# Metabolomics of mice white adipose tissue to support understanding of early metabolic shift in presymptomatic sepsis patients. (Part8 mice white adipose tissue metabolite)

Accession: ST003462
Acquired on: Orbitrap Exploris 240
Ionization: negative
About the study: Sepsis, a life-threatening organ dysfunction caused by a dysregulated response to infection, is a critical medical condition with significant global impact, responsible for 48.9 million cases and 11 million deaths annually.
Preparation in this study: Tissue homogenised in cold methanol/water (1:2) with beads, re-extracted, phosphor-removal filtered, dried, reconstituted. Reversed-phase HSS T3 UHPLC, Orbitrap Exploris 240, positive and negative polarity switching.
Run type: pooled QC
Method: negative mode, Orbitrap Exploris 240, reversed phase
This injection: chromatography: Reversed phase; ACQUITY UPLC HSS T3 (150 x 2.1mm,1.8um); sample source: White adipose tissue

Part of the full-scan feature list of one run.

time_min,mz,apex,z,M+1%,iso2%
8.81,141.936,6.5e4,-,-,-
8.81,293.179,5.6e4,-,-,-
8.82,203.087,1.8e5,-,-,-
8.82,751.513,1.7e5,-,-,-
8.82,620.222,1.5e5,1,45,-
8.82,565.239,1.5e5,1,57,-
8.82,624.216,1.4e5,-,-,-
8.82,136.863,1.3e5,-,-,-
8.82,572.147,1.3e5,-,-,-
8.82,555.196,1.1e5,-,-,-
8.82,687.192,9.8e4,-,-,-
8.82,569.306,9.6e4,-,-,-
8.82,677.238,9.3e4,-,-,-
8.82,102.934,8.8e4,-,-,-
8.82,755.182,8.8e4,-,-,-
8.82,695.211,8.6e4,-,-,-
8.82,442.166,7.7e4,-,-,-
8.82,935.512,7.6e4,-,-,-
8.82,574.225,7.0e4,-,-,-
8.82,705.167,6.7e4,-,-,-
8.82,186.934,6.6e4,-,-,-
8.82,551.197,6.2e4,-,-,-
8.82,126.905,5.2e4,-,-,-
8.84,549.202,1.6e5,-,-,-
8.84,455.187,1.4e5,-,-,-
8.84,793.137,1.2e5,-,-,-
8.84,393.250,1.0e5,-,-,-
8.84,146.966,8.7e4,-,-,-
8.84,694.214,8.5e4,-,-,-
8.84,727.150,7.5e4,-,-,-
8.84,175.942,5.9e4,-,-,-
8.84,396.146,5.7e4,-,-,-
8.84,131.944,5.0e4,-,-,-
8.85,569.206,1.5e5,-,-,-
8.85,92.920,9.1e4,-,-,-
8.86,446.162,1.4e5,-,-,-
8.86,445.149,8.3e4,-,-,-
8.86,184.890,3.2e4,-,-,-
8.87,436.132,1.4e5,-,-,-
8.87,377.162,1.1e5,-,-,-
8.87,394.152,1.1e5,-,-,-
8.87,133.906,1.1e5,-,-,-
8.87,250.884,5.0e4,-,-,-
8.88,358.841,5.2e4,-,-,-
8.88,309.857,4.3e4,-,-,-
8.88,204.897,3.6e4,-,-,-
8.88,83.931,3.3e4,-,-,-
8.88,302.874,3.2e4,-,-,-
8.89,87.925,3.5e4,-,-,-
8.90,216.883,6.4e4,-,-,-
8.90,238.858,4.1e4,-,-,-
8.90,654.805,4.0e4,-,-,-
8.90,227.901,3.6e4,-,-,-
8.90,147.939,3.6e4,-,-,-
8.90,384.874,3.2e4,-,-,-
8.91,204.018,5.0e4,-,-,-
8.91,598.854,4.2e4,-,-,-
8.91,477.778,3.3e4,-,-,-
8.91,114.949,3.3e4,-,-,-
8.92,327.906,3.2e4,-,-,-
8.93,511.962,1.3e5,-,-,-
8.93,513.960,9.2e4,-,-,-
8.93,503.067,7.5e4,-,-,-
8.93,576.027,6.3e4,-,-,-
8.93,241.914,5.1e4,-,-,-
8.93,742.254,4.0e4,-,-,-
8.95,530.024,1.7e5,1,50,-
8.95,600.008,1.2e5,1,44,-
8.95,518.041,9.4e4,-,-,-
8.95,519.996,6.2e4,-,-,-
8.95,184.856,5.0e4,-,-,-
8.95,283.856,4.9e4,-,-,-
8.95,121.923,4.4e4,-,-,-
8.95,216.870,3.8e4,-,-,-
8.95,259.872,3.7e4,-,-,-
8.95,515.823,3.6e4,-,-,-
8.96,223.901,1.1e5,-,-,-
8.96,256.867,4.2e4,-,-,-
8.96,539.826,3.5e4,-,-,-
8.96,132.923,3.5e4,-,-,-
8.96,468.817,3.4e4,-,-,-
8.97,447.144,9.6e4,-,-,-
8.97,525.087,9.5e4,-,-,-
8.97,219.951,8.9e4,-,-,-
8.97,102.934,7.1e4,-,-,-
8.97,198.932,4.7e4,-,-,-
8.97,355.849,3.9e4,-,-,-
8.97,174.926,3.7e4,-,-,-
8.97,515.131,3.4e4,-,-,-
8.98,133.907,1.5e5,-,-,-
8.98,457.099,1.1e5,-,-,-
8.98,661.062,6.6e4,-,-,-
8.98,593.074,6.3e4,-,-,-
8.99,396.146,9.5e4,-,-,-
8.99,172.894,5.3e4,-,-,-
8.99,159.887,3.8e4,-,-,-
8.99,117.000,3.6e4,-,-,-
8.99,673.742,3.5e4,-,-,-
9.00,223.901,9.9e4,-,-,-
9.00,324.835,5.2e4,-,-,-
9.00,480.811,4.1e4,-,-,-
9.00,426.829,3.6e4,-,-,-
9.00,159.009,3.2e4,-,-,-
9.01,204.018,5.7e4,-,-,-
9.01,380.922,4.3e4,-,-,-
9.01,165.844,3.9e4,-,-,-
9.01,474.781,3.7e4,-,-,-
9.01,157.863,3.7e4,-,-,-
9.01,330.899,3.3e4,-,-,-
9.02,184.890,3.7e4,-,-,-
9.02,672.780,3.5e4,-,-,-
9.03,100.953,3.8e4,-,-,-
9.03,178.904,3.4e4,-,-,-
9.03,284.878,3.4e4,-,-,-
9.03,591.762,3.3e4,-,-,-
9.03,263.866,3.2e4,-,-,-
9.04,293.179,4.5e4,-,-,-
9.05,431.107,7.2e4,-,-,-
9.05,492.167,4.5e4,-,-,-
9.05,484.135,3.7e4,-,-,-
9.05,538.826,3.7e4,-,-,-
9.06,418.130,1.4e5,-,-,-
9.06,398.072,1.2e5,-,-,-
9.06,410.097,7.2e4,-,-,-
9.06,400.069,5.6e4,-,-,-
9.06,285.207,4.0e4,-,-,-
9.08,482.138,1.6e5,-,-,-
9.08,128.878,1.3e5,-,-,-
9.08,151.884,7.0e4,-,-,-
9.08,438.178,6.4e4,-,-,-
9.08,490.169,6.3e4,-,-,-
9.08,489.175,5.8e4,-,-,-
9.08,480.140,5.5e4,-,-,-
9.08,499.129,4.7e4,-,-,-
9.08,508.086,4.6e4,-,-,-
9.08,593.100,4.4e4,-,-,-
9.08,224.909,4.3e4,-,-,-
9.08,248.922,4.2e4,-,-,-
9.08,505.244,4.0e4,-,-,-
9.08,233.890,3.2e4,-,-,-
9.09,514.148,1.6e5,-,-,-
9.09,738.022,7.5e4,-,-,-
9.09,550.125,7.4e4,-,-,-
9.09,476.103,6.6e4,-,-,-
9.09,383.221,6.6e4,-,-,-
9.09,508.134,5.7e4,-,-,-
9.09,444.166,5.5e4,-,-,-
9.09,417.208,5.4e4,-,-,-
9.09,297.925,4.6e4,-,-,-
9.09,592.092,4.5e4,-,-,-
9.09,463.151,3.9e4,-,-,-
9.09,174.865,3.6e4,-,-,-
9.09,463.890,3.3e4,-,-,-
9.09,444.879,3.3e4,-,-,-
9.10,223.901,1.0e5,-,-,-
9.10,434.137,6.6e4,-,-,-
9.10,510.083,5.7e4,-,-,-
9.10,498.105,5.3e4,-,-,-
9.10,455.188,5.3e4,-,-,-
9.10,384.874,5.2e4,-,-,-
9.10,654.805,4.2e4,-,-,-
9.10,496.790,4.1e4,-,-,-
9.10,171.947,3.8e4,-,-,-
9.10,756.741,3.4e4,-,-,-
9.11,219.951,8.5e4,-,-,-
9.11,127.942,5.4e4,-,-,-
9.11,174.951,3.4e4,-,-,-
9.11,259.872,3.1e4,-,-,-
9.12,305.860,4.4e4,-,-,-
9.12,251.938,3.7e4,-,-,-
9.12,468.816,3.6e4,-,-,-
9.12,617.768,3.5e4,-,-,-
9.12,131.944,3.2e4,-,-,-
9.12,214.926,3.2e4,-,-,-
9.13,524.189,4.3e4,-,-,-
9.13,327.906,3.4e4,-,-,-
9.14,532.220,1.8e5,1,36,33
9.14,522.192,1.0e5,-,-,-
9.14,555.226,5.6e4,-,-,-
9.14,199.887,4.7e4,-,-,-
9.14,738.767,4.1e4,-,-,-
9.14,576.862,3.5e4,-,-,-
9.14,187.098,3.4e4,-,-,-
9.15,162.933,3.3e4,-,-,-
9.16,452.923,3.9e4,-,-,-
9.16,187.889,3.7e4,-,-,-
9.16,271.874,3.7e4,-,-,-
9.16,325.907,3.3e4,-,-,-
9.17,155.897,5.3e4,-,-,-
9.17,556.720,4.7e4,-,-,-
9.17,141.868,3.4e4,-,-,-
9.19,506.205,1.2e5,-,-,-
9.19,567.158,6.6e4,-,-,-
9.19,271.228,4.6e4,-,-,-
9.19,539.825,3.8e4,-,-,-
9.19,771.120,3.8e4,-,-,-
9.19,126.905,3.1e4,-,-,-
9.20,489.214,1.9e5,-,-,-
9.20,557.202,1.0e5,-,-,-
9.20,219.951,8.8e4,-,-,-
9.20,237.873,6.2e4,-,-,-
9.20,635.145,5.7e4,-,-,-
9.20,406.121,5.4e4,-,-,-
9.20,544.818,4.9e4,-,-,-
9.20,318.798,4.2e4,-,-,-
9.20,233.890,4.1e4,-,-,-
9.20,184.890,4.0e4,-,-,-
9.20,669.749,3.8e4,-,-,-
9.20,182.902,3.6e4,-,-,-
9.20,343.893,3.5e4,-,-,-
9.20,517.779,3.4e4,-,-,-
9.20,624.707,3.3e4,-,-,-
9.21,416.150,5.1e4,-,-,-
9.21,793.691,4.4e4,-,-,-
9.21,133.904,3.2e4,-,-,-
9.22,507.876,4.7e4,-,-,-
9.22,660.824,4.5e4,-,-,-
9.22,147.942,3.5e4,-,-,-
9.23,143.932,5.1e4,-,-,-
9.23,518.831,4.9e4,-,-,-
9.24,355.850,3.8e4,-,-,-
9.24,186.934,3.7e4,-,-,-
9.24,321.872,3.4e4,-,-,-
9.25,472.071,5.1e4,-,-,-
9.25,490.132,4.8e4,-,-,-
9.25,127.942,4.0e4,-,-,-
9.25,748.724,3.4e4,-,-,-
9.26,373.204,1.3e5,-,-,-
9.26,418.130,1.2e5,-,-,-
9.26,480.103,1.0e5,-,-,-
9.26,510.133,8.3e4,-,-,-
9.26,102.934,8.1e4,-,-,-
9.26,520.161,7.9e4,-,-,-
9.26,470.074,7.6e4,-,-,-
9.26,564.060,6.2e4,-,-,-
9.26,476.088,5.6e4,-,-,-
9.26,389.176,5.5e4,-,-,-
9.26,396.076,5.3e4,-,-,-
9.26,482.101,4.7e4,-,-,-
9.26,414.851,3.8e4,-,-,-
9.26,176.949,3.6e4,-,-,-
9.26,483.792,3.1e4,-,-,-
9.27,709.991,1.9e5,-,-,-
9.27,699.962,1.2e5,-,-,-
9.27,431.107,8.0e4,-,-,-
9.27,423.076,7.6e4,-,-,-
9.27,434.049,5.8e4,-,-,-
9.27,447.093,5.3e4,-,-,-
9.27,436.046,4.9e4,-,-,-
9.27,486.117,4.7e4,-,-,-
9.27,461.178,4.7e4,-,-,-
9.27,318.798,3.9e4,-,-,-
9.27,204.897,3.7e4,-,-,-
9.27,500.104,3.7e4,-,-,-
9.27,308.864,3.6e4,-,-,-
9.29,227.902,5.0e4,-,-,-
9.29,136.984,4.3e4,-,-,-
9.29,417.850,3.9e4,-,-,-
9.31,220.896,8.4e4,-,-,-
9.31,250.145,7.9e4,-,-,-
9.32,371.291,4.7e4,-,-,-
9.33,744.784,3.5e4,-,-,-
9.34,210.867,6.5e4,-,-,-
9.34,678.796,3.2e4,-,-,-
9.34,162.933,3.1e4,-,-,-
9.35,576.862,4.3e4,-,-,-
9.36,251.938,3.4e4,-,-,-
9.36,126.905,3.2e4,-,-,-
9.37,206.855,5.5e4,-,-,-
9.37,308.864,4.3e4,-,-,-
9.38,690.750,3.8e4,-,-,-
9.38,357.922,3.1e4,-,-,-
9.39,530.792,4.5e4,-,-,-
9.39,288.936,3.4e4,-,-,-
9.40,358.841,6.0e4,-,-,-
9.40,212.921,4.3e4,-,-,-
9.40,457.298,4.1e4,-,-,-
9.40,468.816,3.9e4,-,-,-
9.42,102.934,6.4e4,-,-,-
9.42,325.907,3.3e4,-,-,-
9.42,271.874,3.2e4,-,-,-
9.43,429.154,5.9e4,-,-,-
9.43,378.157,5.8e4,-,-,-
9.43,515.201,5.5e4,-,-,-
9.43,673.742,3.4e4,-,-,-
9.44,502.224,1.1e5,1,32,-
9.44,505.173,9.6e4,1,32,51
9.44,200.859,9.6e4,-,-,-
9.44,361.167,9.0e4,-,-,-
9.44,241.914,7.8e4,-,-,-
9.44,184.856,6.4e4,-,-,-
9.44,201.867,5.6e4,-,-,-
9.44,158.939,5.1e4,-,-,-
9.44,131.944,4.2e4,-,-,-
9.44,518.143,3.9e4,-,-,-
9.44,302.874,3.5e4,-,-,-
9.45,461.159,1.2e5,-,-,-
9.45,219.951,1.1e5,-,-,-
9.45,539.102,1.0e5,-,-,-
9.45,102.933,7.9e4,-,-,-
9.45,607.090,7.4e4,-,-,-
9.45,675.078,6.7e4,-,-,-
9.45,784.056,4.7e4,-,-,-
9.45,556.166,4.4e4,-,-,-
9.45,685.033,3.8e4,-,-,-
9.45,146.884,3.6e4,-,-,-
9.45,617.045,3.3e4,-,-,-
9.45,202.929,3.2e4,-,-,-
9.46,471.115,1.3e5,-,-,-
9.46,410.162,9.9e4,-,-,-
9.46,794.085,8.1e4,1,39,-
9.46,564.197,5.4e4,-,-,-
9.46,104.929,4.9e4,-,-,-
9.46,231.871,4.9e4,-,-,-
9.46,529.147,4.1e4,-,-,-
9.46,502.134,4.0e4,-,-,-
9.46,512.118,3.6e4,-,-,-
9.46,189.940,3.4e4,-,-,-
9.46,562.316,3.3e4,-,-,-
9.47,182.902,3.5e4,-,-,-
9.47,538.801,3.4e4,-,-,-
9.48,666.060,5.5e4,-,-,-
9.48,539.825,4.7e4,-,-,-
9.48,233.890,3.7e4,-,-,-
9.49,573.332,1.9e5,1,32,-
9.49,223.901,1.2e5,-,-,-
9.49,156.895,4.2e4,-,-,-
9.49,223.951,3.4e4,-,-,-
9.50,187.097,3.5e4,-,-,-
9.50,402.851,3.3e4,-,-,-
9.51,219.950,9.5e4,-,-,-
9.51,127.942,4.4e4,-,-,-
9.51,83.931,3.9e4,-,-,-
9.51,204.974,3.2e4,-,-,-
9.53,327.906,4.5e4,-,-,-
9.54,579.812,3.2e4,-,-,-
9.55,617.358,1.2e5,-,-,-
9.55,102.934,6.3e4,-,-,-
9.55,114.949,3.2e4,-,-,-
9.56,294.954,5.0e4,-,-,-
9.56,598.854,4.5e4,-,-,-
9.56,330.899,3.1e4,-,-,-
9.57,175.962,5.7e4,-,-,-
9.57,305.860,3.7e4,-,-,-
9.58,538.315,1.1e5,-,-,-
9.58,661.385,8.0e4,-,-,-
9.58,288.937,3.9e4,-,-,-
9.59,270.971,4.1e4,-,-,-
9.59,654.805,3.6e4,-,-,-
9.59,299.825,3.5e4,-,-,-
9.59,756.739,3.5e4,-,-,-
9.59,180.919,3.1e4,-,-,-
9.60,744.784,3.2e4,-,-,-
9.61,390.873,4.8e4,-,-,-
9.61,141.936,3.2e4,-,-,-
9.62,133.907,1.7e5,-,-,-
9.62,212.921,5.1e4,-,-,-
9.62,426.829,4.6e4,-,-,-
9.62,530.792,4.5e4,-,-,-
9.62,318.872,3.7e4,-,-,-
9.62,261.881,3.5e4,-,-,-
9.63,308.864,5.3e4,-,-,-
9.63,101.981,4.3e4,-,-,-
9.63,624.707,4.3e4,-,-,-
9.63,149.004,4.0e4,-,-,-
9.63,178.904,4.0e4,-,-,-
9.63,474.781,4.0e4,-,-,-
9.63,186.934,3.8e4,-,-,-
9.63,203.074,3.7e4,-,-,-
9.63,218.952,3.3e4,-,-,-
9.65,309.857,4.2e4,-,-,-
9.65,191.946,3.6e4,-,-,-
9.66,393.894,5.0e4,-,-,-
9.66,318.798,4.4e4,-,-,-
9.66,538.826,4.3e4,-,-,-
9.66,417.850,3.5e4,-,-,-
9.66,673.742,3.1e4,-,-,-
9.67,357.922,3.6e4,-,-,-
9.67,302.874,3.1e4,-,-,-
9.68,223.901,1.3e5,-,-,-
9.68,147.947,5.4e4,-,-,-
9.68,146.884,4.2e4,-,-,-
9.68,89.941,3.7e4,-,-,-
9.68,259.872,3.3e4,-,-,-
9.68,285.853,3.3e4,-,-,-
9.68,132.923,3.2e4,-,-,-
9.68,174.951,3.1e4,-,-,-
9.69,102.934,7.8e4,-,-,-
9.69,576.862,3.9e4,-,-,-
9.69,166.994,3.5e4,-,-,-
9.70,414.851,4.1e4,-,-,-
9.70,672.779,3.5e4,-,-,-
9.70,187.873,3.2e4,-,-,-
9.71,219.951,1.0e5,-,-,-
9.72,119.033,3.4e4,-,-,-
9.72,483.791,3.2e4,-,-,-
9.73,212.921,4.9e4,-,-,-
9.73,669.749,4.3e4,-,-,-
9.73,598.779,3.4e4,-,-,-
9.73,306.908,3.3e4,-,-,-
